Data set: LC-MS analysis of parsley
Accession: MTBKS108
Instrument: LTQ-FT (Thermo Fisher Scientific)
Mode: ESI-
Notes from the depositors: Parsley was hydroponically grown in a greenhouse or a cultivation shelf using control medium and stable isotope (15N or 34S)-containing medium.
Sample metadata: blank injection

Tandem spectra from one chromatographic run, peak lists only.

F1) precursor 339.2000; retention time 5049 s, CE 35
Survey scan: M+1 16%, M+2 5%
Major (> 33 %)	182.972
Moderate (8–33 %)	321.375
Minor (≤ 8 %)	170.061; 184.087; 197.121; 239.113; 275.265; 295.250

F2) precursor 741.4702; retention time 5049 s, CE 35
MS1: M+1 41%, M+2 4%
Major (> 33 %)	505.224
Moderate (8–33 %)	277.189
Minor (≤ 8 %)	413.202

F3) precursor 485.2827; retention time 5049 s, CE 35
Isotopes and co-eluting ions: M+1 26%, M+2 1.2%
Major (> 33 %)	280.108; 422.400; 429.478; 470.355; 471.363
Moderate (8–33 %)	281.196; 423.367; 428.380; 430.411
Minor (≤ 8 %)	386.182; 387.282; 421.471; 456.263; 467.254; 468.209; 472.352

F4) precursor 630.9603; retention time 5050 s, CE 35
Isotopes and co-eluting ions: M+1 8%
Major (> 33 %)	281.139; 282.225; 316.041; 319.152; 330.942; 381.121; 485.403; 529.210; 537.035; 573.413; 584.038; 594.564; 611.043; 612.365; 613.372
Moderate (8–33 %)	191.134; 269.050; 351.283; 401.280; 503.161; 537.755; 586.469

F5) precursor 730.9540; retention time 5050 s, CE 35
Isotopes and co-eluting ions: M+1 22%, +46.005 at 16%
Major (> 33 %)	279.345; 281.041; 331.181; 381.125; 432.868; 480.993; 490.491; 566.847; 611.955; 647.982; 667.073; 670.343; 671.437; 684.786; 685.486; 687.195; 692.186; 711.218; 712.461; 713.517; 727.042
Moderate (8–33 %)	554.477

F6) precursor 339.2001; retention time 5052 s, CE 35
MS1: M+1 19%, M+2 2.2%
Major (> 33 %)	182.977
Moderate (8–33 %)	321.285
Minor (≤ 8 %)	169.983; 184.004; 197.145

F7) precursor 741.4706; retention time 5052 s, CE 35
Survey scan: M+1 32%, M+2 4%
Major (> 33 %)	505.244
Moderate (8–33 %)	277.312

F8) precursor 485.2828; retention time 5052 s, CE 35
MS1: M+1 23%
Major (> 33 %)	422.404; 429.277; 470.321; 471.403
Moderate (8–33 %)	280.145; 281.148; 414.202; 421.660; 423.516; 428.216; 430.326; 469.322; 472.340
Minor (≤ 8 %)	386.973; 431.280; 440.442; 456.301

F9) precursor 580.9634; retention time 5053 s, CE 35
Major (> 33 %)	281.079; 303.212; 331.139; 380.971; 409.466; 448.921; 534.464; 537.287; 562.440; 563.521
Moderate (8–33 %)	319.051; 391.113; 481.179; 483.225; 520.746; 523.406; 531.375; 535.292; 536.151; 543.303; 544.362; 565.820

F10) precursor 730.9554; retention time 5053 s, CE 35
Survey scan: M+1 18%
Major (> 33 %)	280.883; 331.108; 350.972; 381.362; 431.020; 463.550; 481.021; 531.165; 541.221; 632.320; 642.461; 645.719; 666.731; 670.501; 672.387; 685.379; 687.340; 705.708; 709.841; 712.246; 713.208
Moderate (8–33 %)	563.252

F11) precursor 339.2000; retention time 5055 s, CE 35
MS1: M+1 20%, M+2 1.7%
Major (> 33 %)	182.928
Moderate (8–33 %)	184.112; 321.281
Minor (≤ 8 %)	169.966; 226.193; 275.260

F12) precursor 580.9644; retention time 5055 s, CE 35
Major (> 33 %)	281.031; 331.009; 380.973; 537.361; 562.427; 563.448
Moderate (8–33 %)	269.218; 319.151; 362.178; 445.448; 454.810; 458.051; 481.322; 513.442; 518.493; 521.635; 534.806; 535.461; 542.275; 544.262; 547.633; 560.636

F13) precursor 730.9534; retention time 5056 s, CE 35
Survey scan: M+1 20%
Major (> 33 %)	268.716; 280.954; 319.139; 330.821; 431.039; 531.076; 581.210; 626.010; 640.071; 684.312; 687.525; 712.935
Moderate (8–33 %)	267.114; 297.840; 443.326; 498.019; 570.847; 656.674; 667.329; 670.895; 699.117; 710.762

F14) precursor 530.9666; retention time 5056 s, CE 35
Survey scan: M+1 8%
Major (> 33 %)	281.006; 331.108; 381.131; 487.086; 487.746; 512.335; 513.430
Moderate (8–33 %)	168.875; 184.990; 212.775; 219.123; 242.971; 284.934; 355.416; 371.292; 385.185; 429.401; 440.250; 459.553; 471.098; 495.279; 521.900

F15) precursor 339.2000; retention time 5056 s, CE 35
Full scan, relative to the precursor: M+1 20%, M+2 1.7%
Major (> 33 %)	182.974
Moderate (8–33 %)	183.929; 322.393
Minor (≤ 8 %)	169.942; 184.999; 239.031; 321.311; 323.187

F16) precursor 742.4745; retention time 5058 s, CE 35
Major (> 33 %)	505.314; 506.297
Moderate (8–33 %)	277.341
Minor (≤ 8 %)	412.417; 724.528

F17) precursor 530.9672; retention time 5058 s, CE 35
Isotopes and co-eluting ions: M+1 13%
Major (> 33 %)	281.134; 331.164; 512.360
Moderate (8–33 %)	169.020; 218.821; 269.242; 367.454; 381.248; 434.157; 450.484; 471.328; 474.173; 478.504; 484.219; 485.289; 487.195; 491.196; 494.410; 495.294; 511.267; 513.316; 515.320

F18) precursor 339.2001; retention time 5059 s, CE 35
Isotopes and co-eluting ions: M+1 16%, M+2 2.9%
Major (> 33 %)	183.031; 184.003
Moderate (8–33 %)	185.066; 321.680; 322.321
Minor (≤ 8 %)	170.137; 226.105; 240.045; 275.339; 276.307; 295.228; 296.217

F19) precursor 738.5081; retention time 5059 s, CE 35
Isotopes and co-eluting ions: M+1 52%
Major (> 33 %)	279.338
Moderate (8–33 %)	458.304
Minor (≤ 8 %)	634.345; 659.088; 678.366; 692.302; 694.494; 718.340; 720.541

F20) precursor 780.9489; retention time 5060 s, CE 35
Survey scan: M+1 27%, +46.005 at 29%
Major (> 33 %)	281.046; 573.647; 589.859; 675.391; 692.733; 719.102; 734.304; 736.371; 758.880; 761.094; 762.787
Moderate (8–33 %)	431.157; 435.428; 473.149; 581.157; 602.807; 613.398; 687.651; 737.738; 742.723; 774.208; 778.023

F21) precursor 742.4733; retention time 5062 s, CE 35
Major (> 33 %)	505.275; 506.280
Minor (≤ 8 %)	278.337; 412.338

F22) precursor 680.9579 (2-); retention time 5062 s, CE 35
Major (> 33 %)	279.351; 281.014; 331.034; 339.287; 349.978; 362.148; 377.331; 431.056; 580.317; 618.574; 623.493; 662.470
Moderate (8–33 %)	230.971; 334.366; 357.269; 396.911; 411.108; 447.404; 531.503; 612.596; 620.621; 663.671

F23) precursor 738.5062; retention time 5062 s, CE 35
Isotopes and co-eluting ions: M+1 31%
Major (> 33 %)	458.294; 720.238
Moderate (8–33 %)	261.080; 398.084; 476.119; 498.444; 531.223; 553.454; 580.501; 583.821; 631.058; 654.036; 675.358; 692.130; 694.641; 702.199; 705.788; 710.564; 711.480; 716.753; 717.858; 719.255

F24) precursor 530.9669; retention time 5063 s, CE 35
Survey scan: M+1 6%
Major (> 33 %)	281.021; 331.080
Moderate (8–33 %)	231.155; 339.193; 380.961; 381.963; 398.982; 427.786; 441.333; 449.782; 484.082; 487.471; 494.309; 501.298; 512.435
Minor (≤ 8 %)	162.093; 270.226; 313.339; 315.392; 377.369; 485.025; 506.253

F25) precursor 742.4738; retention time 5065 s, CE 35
Major (> 33 %)	505.329; 506.307
Minor (≤ 8 %)	277.319; 412.302

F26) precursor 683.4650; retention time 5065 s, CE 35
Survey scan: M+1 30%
Major (> 33 %)	255.284; 277.242
Moderate (8–33 %)	253.320; 275.007; 423.257; 427.450; 665.542
Minor (≤ 8 %)	387.293; 420.761; 445.307; 447.312; 513.578; 620.394; 649.166; 660.711; 663.078

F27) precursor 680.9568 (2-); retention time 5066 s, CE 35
Major (> 33 %)	381.083; 481.217; 512.343; 584.658; 636.273; 644.382; 662.602; 663.591
Moderate (8–33 %)	241.404; 249.848; 251.507; 279.319; 281.059; 331.038; 568.663; 583.875; 634.642; 640.651; 643.139; 645.241; 653.413; 660.931

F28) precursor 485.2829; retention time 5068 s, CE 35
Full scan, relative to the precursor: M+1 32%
Major (> 33 %)	280.128; 421.299; 429.266; 469.292; 470.341
Moderate (8–33 %)	422.318; 427.430; 428.244; 430.342; 471.417
Minor (≤ 8 %)	281.177; 386.357; 455.219; 467.412

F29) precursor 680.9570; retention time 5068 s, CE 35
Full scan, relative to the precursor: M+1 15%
Major (> 33 %)	380.943; 592.128; 617.096; 636.262; 637.771; 660.851; 663.514
Moderate (8–33 %)	219.163; 253.301; 342.211; 380.151; 465.278; 485.294; 531.234; 539.329; 566.989; 612.002; 618.387; 622.484; 641.880; 645.565; 652.617

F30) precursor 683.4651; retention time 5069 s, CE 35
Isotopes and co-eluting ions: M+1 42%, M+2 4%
Major (> 33 %)	255.301; 277.345; 279.334; 636.925
Moderate (8–33 %)	253.165; 421.224; 423.290; 598.532; 637.589; 638.958; 664.780; 665.588
Minor (≤ 8 %)	281.301; 384.926; 405.490; 409.861; 501.374; 619.436; 623.383; 624.522; 643.325; 647.748

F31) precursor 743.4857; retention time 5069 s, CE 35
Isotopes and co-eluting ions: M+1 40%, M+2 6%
Major (> 33 %)	508.280; 680.980
Moderate (8–33 %)	507.353; 509.317
Minor (≤ 8 %)	255.136

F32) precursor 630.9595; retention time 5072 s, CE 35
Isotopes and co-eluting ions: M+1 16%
Major (> 33 %)	280.928; 612.533
Moderate (8–33 %)	201.218; 247.035; 279.246; 331.176; 333.032; 349.980; 369.425; 381.101; 414.199; 431.173; 481.258; 485.495; 561.690; 570.303; 573.865; 584.163; 585.618; 587.564; 594.557; 597.360

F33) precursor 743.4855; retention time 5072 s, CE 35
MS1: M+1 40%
Major (> 33 %)	508.248; 681.041
Moderate (8–33 %)	507.511; 509.234
Minor (≤ 8 %)	255.238; 699.362; 700.965

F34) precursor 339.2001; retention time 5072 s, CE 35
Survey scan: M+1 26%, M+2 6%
Major (> 33 %)	182.955; 183.976
Moderate (8–33 %)	185.109; 321.297
Minor (≤ 8 %)	170.031; 197.087; 225.189; 295.318

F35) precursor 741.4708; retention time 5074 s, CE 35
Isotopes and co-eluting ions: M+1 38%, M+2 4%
Major (> 33 %)	505.267
Moderate (8–33 %)	277.294

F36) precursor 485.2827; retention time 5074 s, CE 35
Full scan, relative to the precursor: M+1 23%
Major (> 33 %)	280.119; 421.364; 429.338; 469.303; 470.370
Moderate (8–33 %)	422.440; 427.398; 428.254
Minor (≤ 8 %)	281.174; 413.333; 430.387; 455.362; 467.407; 471.402

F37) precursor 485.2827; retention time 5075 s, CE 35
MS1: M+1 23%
Major (> 33 %)	280.132; 281.232; 422.365; 429.421; 469.727; 470.411; 471.433
Moderate (8–33 %)	428.319; 430.429; 443.340; 456.295
Minor (≤ 8 %)	255.205; 386.079; 387.140; 388.358; 421.445; 423.386; 426.523; 431.205; 455.336; 468.366

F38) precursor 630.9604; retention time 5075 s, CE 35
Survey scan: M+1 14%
Major (> 33 %)	280.961; 331.035; 430.875; 584.105; 585.158; 597.098; 599.630; 612.415; 613.725
Moderate (8–33 %)	278.986; 285.322; 309.896; 318.936; 325.299; 382.694; 495.740; 541.514; 547.298; 551.416; 556.557; 594.164; 601.843

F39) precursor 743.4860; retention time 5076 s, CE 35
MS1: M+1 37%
Major (> 33 %)	680.929
Moderate (8–33 %)	507.358; 508.329; 509.341

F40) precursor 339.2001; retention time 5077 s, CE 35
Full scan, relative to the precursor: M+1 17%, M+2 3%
Major (> 33 %)	182.956
Moderate (8–33 %)	184.014; 321.233
Minor (≤ 8 %)	169.971; 197.005; 239.092; 275.259; 295.210

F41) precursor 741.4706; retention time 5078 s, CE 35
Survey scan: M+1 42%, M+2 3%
Major (> 33 %)	505.393
Moderate (8–33 %)	277.315

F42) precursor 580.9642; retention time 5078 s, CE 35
Major (> 33 %)	280.997; 331.140; 563.474
Moderate (8–33 %)	269.238; 319.111; 381.045; 457.473; 479.838; 484.286; 496.320; 518.735; 521.422; 522.405; 534.425; 536.486; 543.270; 562.649
Minor (≤ 8 %)	171.217; 237.094; 431.212; 537.350; 545.486

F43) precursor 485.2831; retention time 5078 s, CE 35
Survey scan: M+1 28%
Major (> 33 %)	280.172; 470.330; 471.346
Moderate (8–33 %)	281.264; 421.519; 422.446; 428.307; 429.331; 430.334; 440.279; 467.663
Minor (≤ 8 %)	414.357; 423.381

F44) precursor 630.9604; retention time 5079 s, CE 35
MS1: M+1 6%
Major (> 33 %)	281.086; 331.121; 527.098; 571.434; 579.483; 585.142; 611.328; 613.301
Moderate (8–33 %)	255.097; 272.214; 318.990; 367.239; 369.152; 373.022; 381.064; 485.566; 514.895; 551.138; 586.988; 594.364; 595.605; 612.174

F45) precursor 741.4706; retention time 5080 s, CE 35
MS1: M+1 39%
Major (> 33 %)	505.276
Moderate (8–33 %)	277.347

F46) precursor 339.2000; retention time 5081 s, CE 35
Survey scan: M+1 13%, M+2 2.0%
Major (> 33 %)	182.951
Moderate (8–33 %)	321.324
Minor (≤ 8 %)	183.943; 197.093; 239.092; 275.215; 295.163

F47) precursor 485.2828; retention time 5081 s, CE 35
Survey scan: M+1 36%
Major (> 33 %)	280.229; 422.349; 470.360; 471.405
Moderate (8–33 %)	281.217; 428.340; 429.216; 430.279; 468.172; 469.376
Minor (≤ 8 %)	373.306; 414.385; 421.369; 431.287; 440.209; 442.201; 472.548

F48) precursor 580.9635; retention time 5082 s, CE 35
Major (> 33 %)	281.012; 319.124; 331.067; 381.120; 519.179; 521.672; 535.445; 562.497; 563.630
Moderate (8–33 %)	231.077; 269.266; 340.177; 457.068; 501.416; 503.955; 506.239; 507.208; 512.090; 523.076; 534.163; 536.514; 565.522

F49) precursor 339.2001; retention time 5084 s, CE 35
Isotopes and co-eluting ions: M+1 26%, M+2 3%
Major (> 33 %)	182.969
Moderate (8–33 %)	184.013; 321.301
Minor (≤ 8 %)	169.960; 275.183; 295.240

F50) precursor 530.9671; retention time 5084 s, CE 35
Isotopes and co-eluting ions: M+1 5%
Major (> 33 %)	281.099; 331.018; 381.136; 397.033; 434.422; 486.315; 487.550; 494.447; 512.275; 513.161
Moderate (8–33 %)	168.995; 243.989; 269.182; 324.248; 376.362; 463.347; 467.307; 479.376; 483.023; 484.447; 492.291; 503.349

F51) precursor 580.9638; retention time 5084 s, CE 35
Major (> 33 %)	281.168; 331.068; 381.066; 534.508; 535.324; 563.456
Moderate (8–33 %)	170.860; 255.311; 269.166; 410.495; 417.895; 421.120; 480.267; 505.508; 519.550; 536.185; 537.655; 542.206; 545.277; 561.397; 562.373; 575.292

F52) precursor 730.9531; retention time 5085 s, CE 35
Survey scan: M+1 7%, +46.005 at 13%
Major (> 33 %)	219.101; 269.235; 281.150; 283.299; 480.984; 684.589; 685.963; 707.518; 711.053
Moderate (8–33 %)	267.256; 372.248; 381.027; 431.072; 444.317; 465.223; 558.318; 581.299; 633.873; 647.356; 651.754; 694.295; 713.704

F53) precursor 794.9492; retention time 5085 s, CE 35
Major (> 33 %)	730.975
Moderate (8–33 %)	748.580
Minor (≤ 8 %)	774.842

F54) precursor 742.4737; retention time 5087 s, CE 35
Major (> 33 %)	505.251; 506.392
Moderate (8–33 %)	277.255
Minor (≤ 8 %)	412.321

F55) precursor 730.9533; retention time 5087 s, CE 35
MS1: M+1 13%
Major (> 33 %)	331.168; 369.006; 431.178; 495.559; 555.124; 633.299; 636.197; 662.490; 687.218; 713.330; 722.199
Moderate (8–33 %)	354.983; 381.245; 419.343; 560.952; 623.451; 640.186; 643.503; 660.058; 685.157; 695.279; 701.704

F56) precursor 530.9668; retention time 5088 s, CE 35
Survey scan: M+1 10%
Major (> 33 %)	268.872; 281.104; 380.963; 494.678; 512.273; 513.227
Moderate (8–33 %)	218.949; 257.277; 263.065; 294.348; 296.173; 331.214; 399.874; 434.226; 443.308; 462.813; 470.809; 486.348; 491.186; 498.365; 500.407; 511.146

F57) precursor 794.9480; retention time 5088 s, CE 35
Major (> 33 %)	730.977
Moderate (8–33 %)	748.498

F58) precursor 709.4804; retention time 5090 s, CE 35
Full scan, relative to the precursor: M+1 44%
Major (> 33 %)	279.297
Moderate (8–33 %)	280.258; 447.276
Minor (≤ 8 %)	448.210

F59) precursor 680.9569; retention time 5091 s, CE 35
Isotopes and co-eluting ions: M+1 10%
Major (> 33 %)	279.252; 280.983; 319.087; 331.015; 369.089; 430.967; 449.290; 531.956; 634.843; 637.105; 661.064; 663.617
Moderate (8–33 %)	243.064; 412.054; 418.737; 550.103; 553.349; 580.672; 596.163; 612.171; 613.647; 662.576

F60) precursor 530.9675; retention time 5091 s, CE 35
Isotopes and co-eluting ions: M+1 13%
Major (> 33 %)	281.038; 331.136; 380.954; 434.324; 458.790; 485.285; 494.281; 513.120; 514.956
Moderate (8–33 %)	219.005; 267.134; 277.944; 399.708; 403.414; 407.682; 443.125; 455.406; 484.370; 486.535; 495.232; 496.711; 512.185

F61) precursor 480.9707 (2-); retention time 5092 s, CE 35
Major (> 33 %)	281.056; 331.063; 419.383; 436.455; 437.330; 461.187; 462.410; 463.488
Moderate (8–33 %)	169.055; 219.138; 245.030; 268.861; 367.426; 373.250; 397.452; 407.293; 408.182; 418.212; 423.314; 434.511; 435.116; 445.397

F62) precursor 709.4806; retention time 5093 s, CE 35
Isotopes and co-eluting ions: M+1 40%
Major (> 33 %)	279.241
Moderate (8–33 %)	280.346; 447.321
Minor (≤ 8 %)	448.232

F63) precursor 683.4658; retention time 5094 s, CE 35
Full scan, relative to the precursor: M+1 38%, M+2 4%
Major (> 33 %)	255.291; 277.257; 279.349
Moderate (8–33 %)	253.219; 423.437; 637.225; 665.496
Minor (≤ 8 %)	535.580; 559.228; 662.908
